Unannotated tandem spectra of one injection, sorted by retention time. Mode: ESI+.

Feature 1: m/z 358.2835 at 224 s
- DOMINANT: 86.102
- MAJOR: 199.184
- MINOR: 120.085 289.164 245.189 110.075 130.091 119.087 70.072 147.121

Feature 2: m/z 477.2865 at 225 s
- DOMINANT: 187.148
- MAJOR: 120.086 215.143 263.142 116.075
- MINOR: 188.151 86.102 264.145
- TRACE: 216.147 142.127

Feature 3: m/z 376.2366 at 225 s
- DOMINANT: 263.143 120.086
- MAJOR: 217.140 70.071
- MINOR: 86.102 172.119 264.146 183.154 219.152 229.158

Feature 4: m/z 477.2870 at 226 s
- DOMINANT: 187.148
- MAJOR: 120.086 116.075 263.142
- MINOR: 215.143 188.151 86.102 264.146 142.127
- TRACE: 101.076

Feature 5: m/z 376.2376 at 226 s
- DOMINANT: 120.086
- MAJOR: 263.143 217.140 172.119
- MINOR: 86.102 104.058 219.153 70.071 279.174 72.087

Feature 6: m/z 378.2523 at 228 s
- DOMINANT: 120.086
- MAJOR: 86.102 185.169
- MINOR: 72.087 172.120 263.141 217.140 279.172 121.089 166.090

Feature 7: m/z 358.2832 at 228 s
- DOMINANT: 86.101
- MAJOR: 199.185
- MINOR: 245.188 130.092 227.179 123.050 216.127 313.109 132.105
- TRACE: 96.049

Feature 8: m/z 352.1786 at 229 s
- DOMINANT: 159.096
- MAJOR: 144.086 132.085 110.077
- MINOR: 130.070 120.085 86.102 146.065 170.064 195.092

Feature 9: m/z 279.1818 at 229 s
- DOMINANT: 86.102 120.086
- MAJOR: 166.091
- MINOR: 103.059 206.085
- TRACE: 135.086 107.089 131.090 87.104 69.078

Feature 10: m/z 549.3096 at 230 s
- DOMINANT: 146.086 259.169
- MAJOR: 263.143 287.163 116.076 120.085
- MINOR: 159.096 239.179 260.172 100.081

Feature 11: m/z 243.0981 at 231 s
- DOMINANT: 172.091 198.070 216.081
- MINOR: 170.076 145.080 200.085 130.069 199.073 173.094 217.084

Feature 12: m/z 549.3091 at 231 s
- DOMINANT: 146.086 259.169
- MAJOR: 263.142 287.164 116.075
- MINOR: 120.086 100.081 239.179 260.172 264.146

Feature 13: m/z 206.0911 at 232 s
- DOMINANT: 146.065
- MAJOR: 128.054
- MINOR: 132.048 118.071
- TRACE: 147.068 129.056

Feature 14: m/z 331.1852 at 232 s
- DOMINANT: 259.155
- MINOR: 260.158 269.194 241.199 251.182 287.204 86.102
- TRACE: 157.106 259.207 273.169

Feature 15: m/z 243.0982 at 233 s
- DOMINANT: 172.091 198.070 216.080
- MAJOR: 170.076
- MINOR: 145.081 200.085 130.069 199.073 173.095 217.083

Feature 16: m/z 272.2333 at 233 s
- DOMINANT: 254.215
- MAJOR: 222.189
- MINOR: 255.218
- TRACE: 95.090 81.076

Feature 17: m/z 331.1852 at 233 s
- DOMINANT: 259.155
- MINOR: 86.102 157.138 123.048 120.086 225.096 110.076 146.122 260.158 273.171

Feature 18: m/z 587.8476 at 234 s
- DOMINANT: 187.148
- MAJOR: 86.102
- MINOR: 344.123 147.117 200.144 180.106 215.143 188.152 457.209 229.097

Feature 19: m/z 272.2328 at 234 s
- DOMINANT: 254.215
- MINOR: 222.188 255.218
- TRACE: 95.090 105.076 81.076 109.106 93.075 123.122

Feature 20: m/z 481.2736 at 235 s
- DOMINANT: 356.246 173.133 120.086 126.027
- MAJOR: 85.034 231.164 86.102 180.106 201.128 156.082

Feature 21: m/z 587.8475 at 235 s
- DOMINANT: 187.148
- MAJOR: 136.080 86.102 229.159 331.190 120.086 159.096
- MINOR: 215.144 218.107 180.105

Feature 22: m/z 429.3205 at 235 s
- DOMINANT: 86.102 157.138
- MAJOR: 199.185 120.086 427.233 185.132
- MINOR: 110.077 245.190 129.108 132.105

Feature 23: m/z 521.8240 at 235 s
- DOMINANT: 218.107 120.085
- MAJOR: 86.102 331.189 129.106
- MINOR: 143.123 229.158 263.142 171.116 136.079

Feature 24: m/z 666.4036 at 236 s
- DOMINANT: 120.086
- MAJOR: 330.184 173.132 201.128 183.117 233.168 221.133
- MINOR: 86.102 249.128 571.384

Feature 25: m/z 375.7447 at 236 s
- DOMINANT: 120.086 303.181
- MAJOR: 263.142 129.107
- MINOR: 86.102 304.185 121.090 103.059 70.072 233.168

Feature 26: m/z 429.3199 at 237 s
- DOMINANT: 86.102 157.138
- MAJOR: 185.132
- MINOR: 110.076 199.185 245.189 177.060 180.106 188.076 120.086

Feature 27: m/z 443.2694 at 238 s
- DOMINANT: 206.121
- MAJOR: 295.205 130.127
- MINOR: 278.178 107.054 207.125 277.195 296.208
- TRACE: 149.065 279.180

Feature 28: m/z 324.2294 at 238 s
- DOMINANT: 133.106
- MAJOR: 105.075 86.102 131.090 147.122 91.059 175.117 149.100
- MINOR: 193.127 119.091

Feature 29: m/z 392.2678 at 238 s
- DOMINANT: 120.086 86.102
- MAJOR: 377.283 279.174
- MINOR: 199.185 233.169 166.091 180.104 159.096 342.243

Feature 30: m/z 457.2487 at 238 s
- DOMINANT: 206.122
- MAJOR: 309.184 229.158 144.107 126.096
- MINOR: 292.158 107.054 207.124 291.173 86.102

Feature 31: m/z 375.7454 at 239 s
- DOMINANT: 303.181
- MINOR: 304.185 120.085 170.064 159.095 129.108
- TRACE: 263.143 110.075 317.198 144.085

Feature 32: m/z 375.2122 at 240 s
- DOMINANT: 303.181
- MINOR: 304.183 120.085 170.064 159.095 129.107
- TRACE: 84.087 70.072 86.101 132.086

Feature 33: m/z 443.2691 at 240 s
- DOMINANT: 206.121 250.147 267.174 137.064
- MAJOR: 295.206 130.127
- MINOR: 86.102 278.178 120.085 173.132

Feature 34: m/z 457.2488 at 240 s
- DOMINANT: 229.158 206.121
- MAJOR: 86.103 309.186 187.148
- MINOR: 120.085 183.154 144.107 126.095 70.071

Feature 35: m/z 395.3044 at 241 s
- DOMINANT: 377.282 120.085 359.271
- MAJOR: 342.246 86.102 271.174 360.263 243.177
- MINOR: 121.106 147.084

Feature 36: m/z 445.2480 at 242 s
- DOMINANT: 250.147 267.174 137.064
- MAJOR: 206.121
- MINOR: 120.086 253.159 251.151 140.075 295.206 130.128

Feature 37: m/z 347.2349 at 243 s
- DOMINANT: 273.171 345.191
- MINOR: 228.050 159.121 274.174 311.201 161.136 147.121 145.105 329.215

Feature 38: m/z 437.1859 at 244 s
- DOMINANT: 378.099
- MAJOR: 420.148 379.103
- MINOR: 120.085 421.145 180.107 110.076 263.088 349.073 136.081

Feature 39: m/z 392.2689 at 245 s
- DOMINANT: 120.085 86.102
- MAJOR: 199.184 233.169
- MINOR: 377.282 166.089 359.274 279.173 342.245 271.174

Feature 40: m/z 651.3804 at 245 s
- DOMINANT: 359.200 387.194 282.136 264.127
- MAJOR: 341.189 369.185 311.179 229.158 377.208 405.203

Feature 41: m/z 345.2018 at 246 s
- DOMINANT: 273.170
- MINOR: 274.173

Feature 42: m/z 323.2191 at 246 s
- DOMINANT: 131.075
- MINOR: 103.079 149.084 105.075 107.056 136.087 81.074 166.090 196.096 93.075

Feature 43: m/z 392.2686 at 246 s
- DOMINANT: 120.086
- MINOR: 233.168 86.102 121.089 359.271 245.189 271.173 377.283
- TRACE: 137.063 342.245

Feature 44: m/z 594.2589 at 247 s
- DOMINANT: 478.264 335.240 460.253
- MAJOR: 479.268
- MINOR: 336.243 208.068 461.257 353.250 126.027 227.146

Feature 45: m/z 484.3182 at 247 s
- DOMINANT: 156.082 466.295 110.076 438.299
- MAJOR: 420.286 233.168 464.316 120.085 439.299 467.296

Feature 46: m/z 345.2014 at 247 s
- DOMINANT: 273.171
- MINOR: 274.174

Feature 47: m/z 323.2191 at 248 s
- DOMINANT: 131.075
- MAJOR: 103.080
- MINOR: 148.079 107.091 120.086 258.118 73.035 132.080 59.057 91.059

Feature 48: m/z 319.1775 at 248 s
- DOMINANT: 148.080 194.085 166.091
- MINOR: 134.065 176.075 149.085 135.072 195.090 106.070 136.080

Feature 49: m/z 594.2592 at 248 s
- DOMINANT: 478.264 335.240 460.253
- MAJOR: 479.267 208.068
- MINOR: 336.243 461.258 353.250 126.026 227.147

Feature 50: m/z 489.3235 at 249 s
- DOMINANT: 233.169
- MAJOR: 120.085 261.163 86.102
- MINOR: 229.158 116.075 234.172 262.168 487.351
- TRACE: 199.183

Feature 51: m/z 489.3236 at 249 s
- DOMINANT: 233.169 120.085
- MAJOR: 261.164 86.102 116.075
- MINOR: 229.159 234.172 262.167 487.351
- TRACE: 121.089

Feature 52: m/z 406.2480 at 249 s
- DOMINANT: 213.164 169.138
- MAJOR: 112.117 86.102
- MINOR: 100.080 214.167 126.132 120.086 136.081 197.134

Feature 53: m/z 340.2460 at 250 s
- DOMINANT: 131.075
- MAJOR: 103.081
- MINOR: 271.156 273.167 130.069 182.084 85.069 166.092 133.104 136.080

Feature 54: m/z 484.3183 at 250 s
- DOMINANT: 233.168 120.085
- MAJOR: 156.082 110.075 261.162 466.294 438.297 86.102 420.286 116.077

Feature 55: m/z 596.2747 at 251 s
- DOMINANT: 462.269
- MAJOR: 337.255 463.272
- MINOR: 126.027 319.245 208.068 227.146 338.259 478.264 480.279

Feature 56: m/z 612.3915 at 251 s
- DOMINANT: 462.270
- MAJOR: 157.138 242.154 337.256 463.272 480.279
- MINOR: 185.133 86.102 227.107 466.235

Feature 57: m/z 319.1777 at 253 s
- DOMINANT: 148.080 194.085 166.090
- MINOR: 134.065 176.074 149.085 195.089 124.080 135.072 136.081

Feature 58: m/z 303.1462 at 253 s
- DOMINANT: 146.064
- MAJOR: 180.106
- MINOR: 257.129 229.136 124.081 119.090 174.059 133.105 107.091 243.115

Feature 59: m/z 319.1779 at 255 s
- DOMINANT: 150.096 136.080 168.107
- MAJOR: 108.085 148.080 178.090 126.096 196.102 166.090 194.085

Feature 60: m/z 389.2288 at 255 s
- DOMINANT: 317.197
- MINOR: 318.200
- TRACE: 353.252 344.115

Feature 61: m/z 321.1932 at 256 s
- DOMINANT: 150.096 136.080 108.086 168.107
- MAJOR: 178.090
- MINOR: 126.096 196.101 148.081 83.091 233.169

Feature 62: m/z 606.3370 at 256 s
- DOMINANT: 206.121 277.195 440.257 458.267
- MAJOR: 441.254
- MINOR: 459.271 359.164 278.197 442.268 207.124

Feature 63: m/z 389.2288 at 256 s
- DOMINANT: 317.196
- MINOR: 318.196 285.116
- TRACE: 161.064 253.091

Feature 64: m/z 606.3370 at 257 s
- DOMINANT: 206.121 277.195 440.257
- MAJOR: 458.268 359.163 441.250
- MINOR: 207.125 459.270 442.269 466.236

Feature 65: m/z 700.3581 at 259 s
- DOMINANT: 450.172 451.177
- MAJOR: 698.323 575.255 576.262
- MINOR: 452.180 573.237 574.246 577.264 408.162

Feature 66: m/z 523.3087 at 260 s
- DOMINANT: 263.142
- MAJOR: 120.086
- MINOR: 233.168 264.146 70.071 86.102 166.091
- TRACE: 159.096 261.164 175.091

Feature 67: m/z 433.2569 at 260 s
- DOMINANT: 361.222
- MINOR: 362.227
- TRACE: 159.096 363.228 180.106

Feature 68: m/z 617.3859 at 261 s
- DOMINANT: 263.142 214.159 242.153
- MAJOR: 355.236
- MINOR: 197.133 264.146 224.143 376.225 520.272 196.148

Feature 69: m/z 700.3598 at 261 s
- DOMINANT: 450.171 698.322 451.177
- MAJOR: 575.252 576.260
- MINOR: 452.180 573.238 577.268 574.245 301.157

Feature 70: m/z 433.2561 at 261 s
- DOMINANT: 361.222
- MINOR: 362.226

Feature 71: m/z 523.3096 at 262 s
- DOMINANT: 263.143 120.086
- MAJOR: 86.102
- MINOR: 233.167 244.169 70.071 264.145 180.106 159.097 229.160

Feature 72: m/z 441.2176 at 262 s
- DOMINANT: 177.059
- MAJOR: 145.033
- MINOR: 178.062 265.159
- TRACE: 117.038 146.036 149.064

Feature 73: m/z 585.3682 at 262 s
- DOMINANT: 157.102 185.096 399.191
- MAJOR: 559.357 312.159 169.137 175.123
- MINOR: 284.163 343.167 560.362

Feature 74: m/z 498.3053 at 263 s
- DOMINANT: 184.078
- MINOR: 462.270 337.254 126.027 371.128 208.066 319.248 227.146 228.051 463.274

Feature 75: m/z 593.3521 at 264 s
- DOMINANT: 343.168 344.175
- MINOR: 468.251 345.179 469.258 591.320 466.236 470.262 467.242

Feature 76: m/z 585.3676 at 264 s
- DOMINANT: 343.168
- MAJOR: 157.102 185.096
- MINOR: 399.191 312.159 559.358 169.138 175.123 215.107 466.237

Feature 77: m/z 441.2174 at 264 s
- DOMINANT: 177.059
- MAJOR: 145.033
- MINOR: 178.063 269.195 265.160
- TRACE: 149.063 120.085 131.076 146.037

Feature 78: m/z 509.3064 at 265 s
- DOMINANT: 384.277
- MAJOR: 126.026 85.035 259.194
- MINOR: 385.282 144.106 383.289 297.212 180.106 385.141

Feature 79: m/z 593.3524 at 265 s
- DOMINANT: 343.168 344.175
- MINOR: 468.251 345.178 469.258 591.319 470.262 466.236 467.242

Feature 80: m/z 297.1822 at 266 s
- DOMINANT: 285.163
- MAJOR: 211.128 124.081 164.074 136.080
- MINOR: 225.142 270.139 110.064 83.092 286.167

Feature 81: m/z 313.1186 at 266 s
- DOMINANT: 253.088 211.080
- MINOR: 212.084 145.107 107.055 225.092 95.091 125.087 135.123 254.090

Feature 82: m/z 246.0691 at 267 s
- DOMINANT: 228.051
- MAJOR: 212.075
- MINOR: 204.052 213.080 184.079 173.087 229.054 182.064 176.057 145.070

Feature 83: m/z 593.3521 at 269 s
- DOMINANT: 343.168 344.175
- MAJOR: 470.266 345.181
- MINOR: 468.251 591.319 469.257 471.270 467.243 466.236

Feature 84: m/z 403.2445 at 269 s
- DOMINANT: 331.212
- MINOR: 332.216

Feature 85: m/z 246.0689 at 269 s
- DOMINANT: 228.052
- MAJOR: 212.075
- MINOR: 204.051 213.082 182.065 173.086 145.069 229.054 194.064 160.080

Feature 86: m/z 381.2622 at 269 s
- DOMINANT: 131.075
- MINOR: 103.080 231.142 381.265 86.101 379.249 177.060 132.078 81.074 213.131

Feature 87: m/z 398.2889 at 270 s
- DOMINANT: 131.075 331.212
- MINOR: 103.080 344.260 273.188 361.290 175.079 396.245 263.090 379.296

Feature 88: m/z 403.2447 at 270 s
- DOMINANT: 331.212
- MINOR: 332.215

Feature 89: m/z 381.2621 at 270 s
- DOMINANT: 131.075
- MAJOR: 103.080
- MINOR: 231.144 213.131 110.074 132.078 120.087 157.107 177.063
- TRACE: 119.091

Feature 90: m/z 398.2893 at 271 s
- DOMINANT: 131.075
- MAJOR: 331.213
- MINOR: 103.081 132.077 117.098 85.070
- TRACE: 59.057 189.116 396.245 364.289

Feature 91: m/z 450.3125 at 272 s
- DOMINANT: 110.076 137.065 156.081 404.290
- MAJOR: 151.116 134.034 447.265 406.307 293.217 133.033

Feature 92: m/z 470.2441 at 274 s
- DOMINANT: 345.148
- MINOR: 346.150 261.127 468.308
- TRACE: 164.075 262.130 228.054 120.086 156.079

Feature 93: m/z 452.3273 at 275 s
- DOMINANT: 156.081 110.076 406.309
- MAJOR: 450.296
- MINOR: 407.308 449.265 145.106 408.324 253.199 327.140

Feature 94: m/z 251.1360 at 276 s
- DOMINANT: 137.064
- MINOR: 110.076 81.077 138.066 91.058 109.068
- TRACE: 119.090 179.044 95.091 123.050

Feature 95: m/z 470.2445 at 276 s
- DOMINANT: 345.147
- MINOR: 346.150 303.053 468.308
- TRACE: 327.137 347.154

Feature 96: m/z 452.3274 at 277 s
- DOMINANT: 110.076 156.081 406.308
- MINOR: 450.298 407.310 145.106 147.122 449.264 408.320 271.208

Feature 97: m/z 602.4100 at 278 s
- DOMINANT: 263.143 313.179
- MAJOR: 227.179
- MINOR: 199.184 341.173 200.096 227.107 264.146 86.102 314.180

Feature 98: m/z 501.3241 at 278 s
- DOMINANT: 245.169
- MAJOR: 217.174 273.163 98.102
- MINOR: 116.076 134.101 246.171 132.085 86.103 274.166

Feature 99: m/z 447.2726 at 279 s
- DOMINANT: 375.238
- MINOR: 376.243 124.080 140.112 253.195 445.261 110.076 156.080 291.198 389.254

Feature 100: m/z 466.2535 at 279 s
- DOMINANT: 225.164
- MAJOR: 181.138
- MINOR: 86.102 169.138 253.159 279.173 273.167 226.167 303.052 112.081

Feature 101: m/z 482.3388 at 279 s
- DOMINANT: 156.081
- MAJOR: 110.076
- MINOR: 359.162 480.306 464.285 157.084 126.028
- TRACE: 355.126 201.168 358.152

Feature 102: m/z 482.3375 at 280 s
- DOMINANT: 156.081
- MAJOR: 110.076 359.162
- MINOR: 358.155 331.169 360.167 126.026 480.304 299.145 330.160

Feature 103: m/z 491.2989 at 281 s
- DOMINANT: 419.263
- MINOR: 420.267
- TRACE: 421.267 369.147 149.099 367.130 351.189 120.086

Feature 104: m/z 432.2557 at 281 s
- DOMINANT: 229.059 228.051
- MINOR: 308.155 240.109 414.230 230.062 159.121 160.048 417.097 397.314

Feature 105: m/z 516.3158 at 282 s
- DOMINANT: 462.268 337.255
- MAJOR: 463.273 126.026 227.146
- MINOR: 319.245 208.067 331.083 338.259 213.167

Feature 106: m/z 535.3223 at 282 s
- DOMINANT: 410.293
- MAJOR: 249.188 126.027 411.295
- MINOR: 462.272 409.309 85.034 121.106 144.107 463.288

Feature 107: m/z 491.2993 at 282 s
- DOMINANT: 419.263 367.132
- MAJOR: 180.106 368.136 204.069 369.147 420.266
- MINOR: 287.167 190.056 146.064

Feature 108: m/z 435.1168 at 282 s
- DOMINANT: 228.050 229.058
- MAJOR: 216.110
- MINOR: 244.045 230.061 308.157 217.111 124.045 170.104 159.120

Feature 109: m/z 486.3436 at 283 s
- DOMINANT: 371.261 359.161
- MAJOR: 353.251
- MINOR: 331.166 360.165 131.075 419.264 372.265 335.240 483.330

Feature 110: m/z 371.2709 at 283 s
- DOMINANT: 353.250
- MAJOR: 159.121 133.105 147.121 259.174 145.105 211.153 157.105 119.090 237.168

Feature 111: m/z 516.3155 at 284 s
- DOMINANT: 462.270 337.256
- MAJOR: 126.026 463.272 319.245 227.148 208.068 369.195
- MINOR: 310.184 401.307

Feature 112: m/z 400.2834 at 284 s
- DOMINANT: 228.051
- MAJOR: 221.158 85.034 331.212
- MINOR: 119.090 203.147 185.137 137.101 175.153 144.105

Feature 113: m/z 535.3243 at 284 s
- DOMINANT: 463.288
- MAJOR: 464.296
- MINOR: 410.293 411.297 451.317 249.191 533.318 126.026 180.106
- TRACE: 145.106

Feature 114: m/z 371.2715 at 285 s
- DOMINANT: 353.251
- MAJOR: 159.121 145.105 259.174 185.136 157.106 197.137 119.090
- MINOR: 133.105 199.151

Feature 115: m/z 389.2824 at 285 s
- DOMINANT: 371.262 353.251
- MAJOR: 159.121 259.173
- MINOR: 145.106 335.239 372.263 197.137 354.253 245.156

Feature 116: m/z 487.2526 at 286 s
- DOMINANT: 371.261
- MAJOR: 353.250 372.264
- MINOR: 354.254 335.239
- TRACE: 259.173 245.157 373.268 229.162

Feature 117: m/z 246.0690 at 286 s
- DOMINANT: 202.035 158.065
- MAJOR: 169.055 203.042 228.051 204.050 159.032
- MINOR: 195.071 160.081 216.052

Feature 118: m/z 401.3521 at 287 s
- DOMINANT: 366.303 383.329
- MAJOR: 348.293 384.317 72.086 365.319 367.304
- MINOR: 228.051 242.179 267.235

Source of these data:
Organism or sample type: Mus musculus
Instrument: impact
Sample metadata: latitude and longitude as deposited: 32.84 N, 117.26 W; infection phase: post; treatment: Trypanosoma cruzi infection (CL+Luc); time: day 28 post-infection; method: LC-MS C18 positive ESI, maXis Impact; health: Chagas disease (infected); extract: 50% methanol; material: feces
Repository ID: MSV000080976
